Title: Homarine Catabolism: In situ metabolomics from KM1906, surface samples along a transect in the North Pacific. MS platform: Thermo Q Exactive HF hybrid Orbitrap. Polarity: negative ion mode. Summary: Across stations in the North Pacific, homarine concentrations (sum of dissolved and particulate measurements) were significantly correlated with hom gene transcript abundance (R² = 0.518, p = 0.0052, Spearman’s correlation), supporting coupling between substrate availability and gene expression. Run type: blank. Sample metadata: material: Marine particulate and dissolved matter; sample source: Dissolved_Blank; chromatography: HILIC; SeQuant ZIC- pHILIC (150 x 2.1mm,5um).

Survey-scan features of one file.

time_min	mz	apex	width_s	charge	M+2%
0.08	61.987	4.8e7	3	-	-
0.08	85.998	4.7e7	3	-	-
0.08	80.964	1.7e6	3	-	-
0.08	211.911	9.6e5	5	-	-
0.08	88.003	4.0e5	5	-	-
0.10	116.927	1.8e6	5	-	-
0.10	85.028	1.6e6	4	-	-
0.10	61.017	9.7e5	3	-	-
0.10	132.056	7.6e5	4	-	-
0.10	212.235	7.0e5	4	-	-
0.11	106.040	2.6e6	4	1	-
0.11	109.040	9.6e5	4	-	-
0.11	83.024	8.7e5	4	-	-
0.11	107.035	8.6e5	4	-	-
0.11	91.029	4.5e5	4	-	-
0.11	145.051	4.1e5	5	-	-
0.11	100.985	4.1e5	7	-	-
0.11	68.013	3.8e5	4	-	-
0.11	162.959	3.6e5	3	-	-
0.13	91.021	4.1e5	54	-	-
0.37	106.040	4.0e6	4	1	-
0.37	83.024	1.3e6	7	-	-
0.37	107.035	8.4e5	4	-	-
0.37	109.040	7.8e5	4	-	-
0.37	91.029	5.3e5	4	-	-
0.37	82.040	5.2e5	5	-	-
0.37	212.235	4.9e5	8	-	-
0.37	92.024	4.6e5	6	-	-
0.37	65.013	4.1e5	5	-	-
0.37	132.056	4.0e5	4	-	-
0.39	61.017	9.0e5	5	-	-
0.39	211.912	6.6e5	7	-	-
0.56	83.024	8.3e5	13	-	-
0.67	80.964	8.2e5	20	-	-
0.69	107.035	4.1e5	7	-	-
0.71	61.987	2.7e6	6	-	-
0.80	61.017	6.7e5	12	-	-
0.80	211.912	5.2e5	6	-	-
0.80	212.235	3.5e5	11	-	-
0.84	61.001	4.0e5	40	-	-
0.87	61.987	2.7e6	15	-	-
0.89	106.040	1.9e6	4	-	-
1.01	83.024	6.0e5	4	-	-
1.05	61.987	2.4e6	7	-	-
1.08	214.081	5.3e5	7	-	-
1.14	172.957	1.7e6	98	-	-
1.33	106.040	2.3e6	11	-	-
1.37	109.040	4.6e5	12	-	-
1.42	154.946	6.1e5	99	-	-
1.44	298.943	2.0e6	7	1	5
1.44	265.148	4.2e5	7	-	-
1.47	61.017	4.8e5	13	1	-
1.49	106.040	1.8e6	6	-	-
1.50	83.024	6.6e5	8	-	-
1.50	107.035	4.4e5	6	-	-
1.55	293.176	4.7e5	13	-	-
1.57	61.001	4.6e5	25	-	-
1.58	199.170	4.1e6	8	1	-
1.63	185.154	1.8e6	8	1	-
1.63	148.112	7.7e5	11	-	-
1.63	212.876	6.3e5	9	-	-
1.63	308.027	4.5e5	9	-	-
1.63	146.097	3.9e5	10	-	-
1.64	212.075	6.5e8	11	1	4
1.64	141.000	1.8e6	11	-	-
1.64	61.017	3.6e5	15	-	-
1.66	171.138	8.6e6	8	1	-
1.67	210.059	7.1e5	15	-	-
1.67	212.016	6.5e5	14	-	-
1.67	211.278	5.6e5	9	-	-
1.67	253.145	4.4e5	12	-	-
1.69	61.996	1.2e6	293	-	-
1.69	198.059	4.9e5	8	-	-
1.70	165.040	4.1e5	8	-	-
1.72	157.123	2.4e7	6	1	-
1.72	227.038	1.7e6	6	1	-
1.73	61.987	2.9e6	22	-	-
1.73	80.964	9.0e5	38	-	-
1.73	221.082	3.5e5	5	-	-
1.75	228.070	3.3e6	9	1	-
1.75	177.091	3.8e5	7	-	-
1.77	183.004	1.2e6	6	-	-
1.78	61.987	2.6e6	5	-	-
1.78	83.024	9.2e5	4	-	-
1.78	213.022	4.8e5	6	-	-
1.78	109.040	4.2e5	6	-	-
1.80	143.107	1.8e7	7	1	-
1.80	210.040	9.4e5	6	1	-
1.81	61.017	9.1e5	4	-	-
1.83	145.122	4.8e5	7	-	-
1.83	241.017	4.8e5	5	-	-
1.83	169.123	4.1e5	13	-	-
1.84	182.154	1.4e6	11	1	-
1.86	170.027	5.4e5	6	-	-
1.92	181.991	1.4e6	6	1	-
1.92	255.233	9.5e5	430	-	-
1.93	106.040	3.3e6	4	-	-
1.93	61.987	2.5e6	7	-	-
1.93	107.035	6.6e5	5	-	-
1.93	132.056	5.2e5	4	-	-
1.95	129.091	1.0e7	6	1	-
1.95	117.091	1.4e6	5	-	-
1.98	207.012	4.7e5	5	-	-
1.99	61.017	5.1e5	13	-	-
2.01	188.035	2.4e6	6	1	-
2.01	211.912	7.0e5	14	-	-
2.01	148.070	6.1e5	6	1	-
2.01	149.076	5.6e5	7	-	-
2.01	173.118	3.5e5	6	-	-
2.02	61.017	9.3e5	8	-	-
2.02	212.235	5.1e5	5	-	-
2.08	171.102	8.5e5	15	-	-
2.10	199.007	5.4e7	6	1	5
2.10	106.040	3.5e6	4	-	-
2.10	83.024	1.1e6	5	-	-
2.10	109.040	6.7e5	4	-	-
2.10	107.035	5.9e5	7	-	-
2.10	82.040	4.7e5	5	-	-
2.10	135.044	3.7e5	5	-	-
2.11	372.972	8.0e5	8	1	11
2.13	165.055	6.2e6	5	1	-
2.13	137.023	1.5e6	5	1	-
2.13	93.033	9.1e5	7	-	-
2.14	129.055	4.2e5	5	-	-
2.16	183.102	1.8e6	6	1	-
2.17	115.075	2.6e7	5	1	-
2.17	171.011	4.3e5	5	-	-
2.17	61.001	4.0e5	25	-	-
2.19	61.987	2.3e6	12	-	-
2.19	106.040	2.2e6	4	-	-
2.20	76.969	1.3e6	19	-	-
2.20	164.035	6.0e5	5	-	-
2.22	184.991	1.2e7	5	1	4
2.22	91.021	6.1e6	5	1	3
2.22	121.028	6.3e5	6	-	-
2.22	204.066	4.7e5	5	-	-
2.22	74.990	4.6e5	5	-	-
2.24	157.086	1.5e6	5	1	-
2.24	136.070	9.0e5	4	-	-
2.24	187.097	4.1e5	10	-	-
2.24	131.070	4.0e5	5	-	-
2.25	135.044	4.8e6	4	1	-
2.25	172.040	3.7e6	4	1	-
2.25	143.070	1.8e6	4	-	-
2.25	173.081	1.5e6	4	-	-
2.25	169.086	1.5e6	4	1	-
2.25	237.124	9.7e5	4	-	-
2.25	167.087	8.7e5	5	-	-
2.25	159.102	7.4e5	5	-	-
2.25	188.035	6.4e5	4	-	-
2.25	173.118	6.3e5	5	-	-
2.25	185.081	5.1e5	4	-	-
2.25	149.024	4.9e5	4	-	-
2.25	144.045	4.0e5	4	-	-
2.25	171.066	3.9e5	4	-	-
2.25	127.075	3.7e5	4	-	-
2.25	151.039	3.5e5	5	-	-
2.27	101.060	3.6e6	4	1	-
2.27	241.145	7.9e5	5	-	-
2.27	61.017	4.8e5	6	-	-
2.27	158.081	3.6e5	5	-	-
2.28	138.019	3.3e6	11	1	-
2.28	94.029	1.2e6	10	-	-
2.34	166.054	1.3e6	613	-	-
2.36	154.947	8.9e5	148	-	-
2.37	172.957	2.6e6	148	-	-
2.40	232.924	3.8e5	146	-	-
2.48	121.028	3.5e6	37	1	-
2.48	116.933	5.5e5	5	-	-
2.50	156.996	4.4e5	17	-	-
2.51	123.901	4.0e5	29	-	-
2.53	114.935	1.3e6	7	-	-
2.54	106.040	3.2e6	4	-	-
2.54	107.035	6.6e5	4	-	-
2.54	132.056	5.1e5	5	-	-
2.54	109.040	4.4e5	5	-	-
2.56	339.904	4.2e5	36	-	-
2.57	61.987	2.6e6	16	-	-
2.59	144.045	1.5e6	20	-	-
2.59	114.935	1.2e6	5	-	-
2.59	337.906	9.0e5	48	-	-
2.62	106.040	3.6e6	4	-	-
2.62	76.969	1.3e6	33	-	-
2.62	83.024	9.8e5	4	-	-
2.62	107.035	6.3e5	5	-	-
2.62	91.029	4.8e5	4	-	-
2.62	82.040	4.1e5	4	-	-
2.62	145.051	3.6e5	8	-	-
2.63	61.987	2.5e6	6	-	-
2.77	61.987	2.4e6	11	-	-
2.77	210.059	3.7e5	28	-	-
2.79	214.080	5.5e5	18	1	-
2.85	83.024	8.3e5	8	-	-
2.85	109.040	5.4e5	8	-	-
2.89	106.040	2.6e6	9	-	-
2.89	107.035	6.4e5	4	-	-
2.89	214.080	6.2e5	24	-	-
2.89	132.056	4.3e5	6	-	-
2.96	129.060	5.5e6	22	1	-
2.96	114.935	6.9e5	5	-	-
2.97	61.987	2.7e6	29	-	-
3.00	61.017	6.8e5	6	-	-
3.03	106.040	1.4e6	10	-	-
3.03	61.001	3.8e5	32	-	-
3.11	76.969	1.3e6	14	-	-
3.21	61.017	3.8e5	12	-	-
3.22	106.040	1.9e6	7	1	-
3.22	107.035	4.2e5	6	-	-
3.22	132.056	3.8e5	5	-	-
3.25	76.969	1.4e6	11	-	-
3.31	94.029	4.5e5	23	-	-
3.33	114.935	5.7e5	10	-	-
3.36	76.969	1.4e6	19	-	-
3.38	87.044	5.8e5	86	-	-
3.39	138.019	1.2e6	22	1	-
3.46	214.080	4.9e5	41	-	-
3.49	106.040	2.1e6	6	-	-
3.49	107.035	4.2e5	6	-	-
3.55	136.990	4.3e5	14	-	-
3.64	114.935	5.0e5	14	-	-
3.66	61.017	5.4e5	6	-	-
3.66	227.997	4.4e5	11	-	-
3.67	115.026	8.0e5	4	-	-
3.69	76.969	1.4e6	11	-	-
3.70	214.080	5.9e5	44	-	-
3.72	127.039	3.7e5	26	-	-
3.76	106.040	2.1e6	6	-	-
3.76	83.024	6.8e5	10	-	-
3.78	107.035	4.5e5	5	-	-
3.82	115.026	3.8e6	20	1	-
3.84	114.019	2.0e6	21	-	-
3.86	61.987	2.8e6	31	-	-
3.86	122.024	6.6e5	35	1	-
3.87	114.935	4.6e5	7	-	-
3.87	135.944	4.4e5	329	-	-
3.92	61.987	2.4e6	5	-	-
3.93	76.969	1.3e6	11	-	-
3.98	61.001	3.6e5	24	-	-
3.99	114.935	4.9e5	6	-	-
4.03	109.040	7.6e5	7	-	-
4.03	61.017	7.2e5	5	-	-
4.03	107.035	5.6e5	10	-	-
4.03	65.013	3.7e5	7	-	-
4.03	211.912	3.7e5	5	-	-
4.03	82.040	3.7e5	6	-	-
4.04	76.969	1.2e6	4	-	-
4.04	83.024	9.8e5	6	-	-
4.06	106.040	3.1e6	8	1	-
4.06	115.039	7.8e5	16	-	-
4.06	91.029	3.7e5	8	-	-
4.07	61.987	2.4e6	15	-	-
4.07	132.056	3.7e5	6	-	-
4.13	114.935	4.4e5	8	-	-
4.18	138.019	5.6e5	39	1	-
4.23	96.976	5.0e5	11	-	-
4.23	114.935	4.2e5	4	-	-
4.30	211.912	3.6e5	7	-	-
4.32	188.035	4.5e5	38	1	-
4.35	115.039	7.2e5	13	1	-
4.41	114.935	4.7e5	12	-	-
4.46	83.024	7.1e5	7	-	-
4.48	61.017	5.2e5	10	-	-
4.52	106.040	2.7e6	4	1	-
4.52	94.029	1.3e6	9	-	-
4.52	109.040	4.5e5	7	-	-
4.52	107.035	4.3e5	6	-	-
4.54	114.935	4.7e5	14	-	-
4.55	76.969	1.4e6	39	-	-
4.58	94.029	1.8e6	4	-	-
4.64	106.040	2.5e6	6	-	-
4.66	227.997	5.3e5	22	-	-
4.68	61.987	2.9e6	11	-	-
4.69	61.017	6.2e5	4	-	-
4.72	94.029	2.5e6	17	1	-
4.72	106.040	1.9e6	4	-	-
4.72	83.024	9.2e5	6	-	-
4.72	109.040	4.0e5	10	-	-
4.72	107.035	3.8e5	4	-	-
4.75	76.969	1.3e6	23	-	-
4.77	126.904	4.6e5	15	-	-
4.78	96.976	5.3e5	59	-	-
4.80	114.935	4.1e5	56	-	-
4.84	61.017	5.1e5	5	-	-
4.91	63.991	1.2e6	6	-	-
5.00	61.001	4.3e5	41	-	-
5.00	107.035	4.2e5	7	-	-
5.01	61.987	2.2e8	16	1	1
5.01	62.984	9.2e5	16	-	-
5.01	83.024	8.2e5	5	-	-
5.03	146.965	2.3e6	31	-	-
5.03	248.894	5.6e5	20	-	-
5.04	61.961	1.4e6	4	-	-
5.04	62.012	1.1e6	5	-	-
5.04	61.017	7.8e5	5	-	-
5.04	214.080	5.9e5	64	-	-
5.04	211.912	3.9e5	5	-	-
5.14	106.040	1.5e6	6	-	-
5.15	61.961	5.6e5	6	-	-
5.17	61.017	7.2e5	6	-	-
5.17	62.012	4.6e5	7	-	-
5.26	214.080	5.8e5	14	-	-
5.29	106.040	2.3e6	4	-	-
5.29	211.912	5.2e5	6	-	-
5.31	61.017	8.6e5	6	-	-
5.31	212.235	4.3e5	5	-	-
5.34	235.953	7.7e5	27	-	-
5.36	179.087	2.3e6	33	-	-
5.36	83.024	7.3e5	4	-	-
5.37	106.040	1.5e6	5	-	-
5.37	283.264	5.0e5	316	-	-
5.43	76.969	1.3e6	23	-	-
5.46	106.040	3.5e6	4	1	-
5.46	109.040	5.7e5	9	-	-
5.46	107.035	5.5e5	4	-	-
5.46	91.029	4.6e5	5	-	-
5.46	132.056	4.1e5	4	-	-
5.46	211.912	3.9e5	18	-	-
5.46	82.040	3.7e5	4	-	-
5.49	95.979	7.3e5	18	-	-
5.49	214.080	5.5e5	34	-	-
5.52	61.017	7.7e5	13	-	-
5.57	96.976	5.5e5	42	-	-
5.64	76.969	1.5e6	11	-	-
5.66	139.058	4.0e5	33	-	-
5.70	61.987	3.3e6	7	-	-
5.76	76.969	1.3e6	24	-	-
5.81	61.987	3.6e6	11	-	-
5.95	95.979	7.7e5	35	-	-
5.99	83.024	7.9e5	6	-	-
6.01	89.023	7.8e5	37	-	-
6.01	107.035	3.9e5	7	-	-
6.02	106.040	2.3e6	5	1	-
6.24	106.040	2.7e6	4	1	-
6.24	109.040	5.2e5	7	-	-
6.24	91.029	4.4e5	7	-	-
6.24	107.035	4.4e5	6	-	-
6.24	82.040	3.7e5	5	-	-
6.33	237.124	4.4e5	134	1	-
6.36	61.987	3.1e6	25	-	-
6.43	96.976	5.3e5	12	-	-
6.44	106.040	1.7e6	6	-	-
6.46	61.017	6.2e5	7	-	-
6.52	214.081	4.8e5	13	1	-
6.54	61.987	3.0e6	20	-	-
6.55	106.040	2.1e6	6	-	-
6.64	61.001	3.5e5	10	-	-
6.74	200.002	6.3e6	25	-	-
6.80	107.035	5.6e5	6	-	-
6.80	214.080	5.4e5	64	-	-
6.82	201.005	4.6e5	24	-	-
6.83	61.987	3.4e6	6	-	-
6.85	61.017	3.9e5	6	-	-
6.94	95.979	9.0e5	52	-	-
6.94	61.017	6.3e5	10	-	-
6.97	61.987	3.1e6	6	-	-
7.02	214.080	5.5e5	43	-	-
7.06	61.987	3.1e6	6	-	-
7.09	61.017	5.3e5	4	-	-
7.15	106.040	2.0e6	5	1	-
7.15	83.024	7.4e5	7	-	-
7.15	109.040	5.1e5	8	-	-
7.15	107.035	4.5e5	10	-	-
7.18	106.040	2.0e6	6	-	-
7.27	154.947	1.8e6	54	-	-
7.27	61.017	7.2e5	7	-	-
7.29	76.969	1.7e6	76	-	-
7.29	214.081	5.6e5	9	-	-
7.33	61.987	5.6e6	12	-	-
7.38	128.034	6.0e5	5	-	-
7.41	61.987	2.9e6	5	-	-
7.41	114.019	5.3e5	24	-	-
7.42	172.991	7.6e5	24	1	-
7.44	132.056	4.5e5	4	-	-
7.49	128.034	7.8e5	7	-	-
7.53	178.071	6.0e5	21	-	-
7.56	210.059	3.7e5	24	-	-
7.62	128.034	9.5e5	8	1	-
7.65	95.979	9.2e5	43	-	-
7.65	214.080	5.5e5	14	1	-
7.72	87.044	4.1e5	67	-	-
7.73	106.040	3.2e6	5	1	-
7.73	107.035	7.7e5	6	-	-
7.73	96.976	6.8e5	32	-	-
7.73	109.040	6.4e5	6	-	-
7.73	91.029	5.3e5	5	-	-
7.73	132.056	3.9e5	7	-	-
7.73	145.051	3.5e5	6	-	-
7.75	83.024	8.1e5	5	-	-
7.79	95.979	9.6e5	57	-	-
7.82	61.017	6.8e5	6	-	-
7.82	214.080	5.3e5	94	-	-
7.99	61.987	3.2e6	72	-	-
8.02	96.976	6.6e5	29	-	-
8.04	61.017	7.2e5	6	-	-
8.04	211.912	3.9e5	4	-	-
8.10	106.040	2.8e6	7	1	-
8.10	83.024	1.0e6	4	-	-
8.10	109.040	8.5e5	4	-	-
8.10	107.035	6.9e5	4	-	-
8.15	75.008	5.7e5	503	-	-
